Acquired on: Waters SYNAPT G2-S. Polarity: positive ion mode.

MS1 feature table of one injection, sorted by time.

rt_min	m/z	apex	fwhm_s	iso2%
14.05	285.882	3.1e2	31	-
14.05	289.913	2.7e2	51	-
14.05	326.867	2.5e2	44	-
14.10	138.990	5.6e2	60	-
14.10	425.835	2.7e2	28	-
14.10	386.836	2.5e2	63	-
14.10	289.859	1.8e2	16	-
14.18	219.898	7.0e2	36	-
14.18	197.908	3.8e2	32	-
14.18	156.965	3.6e2	28	-
14.18	445.808	3.5e2	31	-
14.18	210.935	3.4e2	47	-
14.18	407.823	3.2e2	51	-
14.18	303.886	3.1e2	44	-
14.18	115.940	2.4e2	47	-
14.18	371.869	2.3e2	44	-
14.18	178.909	2.2e2	55	-
14.18	296.867	1.9e2	28	-
14.18	157.898	1.7e2	36	-
14.24	358.841	2.7e2	32	-
14.24	212.939	2.4e2	43	-
14.24	174.937	2.3e2	60	-
14.32	169.910	3.1e2	28	-
14.32	296.907	2.6e2	36	-
14.32	211.936	2.3e2	34	-
14.32	129.982	2.2e2	47	-
14.32	347.812	1.8e2	31	-
14.32	278.905	1.8e2	39	-
14.37	390.819	2.4e2	44	-
14.37	269.972	2.3e2	39	-
14.37	215.017	1.8e2	21	-
14.37	331.829	1.6e2	28	-
14.45	311.935	2.2e2	52	-
14.45	271.906	2.0e2	28	-
14.51	325.057	1.8e2	42	-
14.56	269.919	5.5e2	20	-
14.56	194.938	2.6e2	24	-
14.64	252.897	3.1e2	47	-
14.64	197.902	2.3e2	28	-
14.64	379.826	2.3e2	36	-
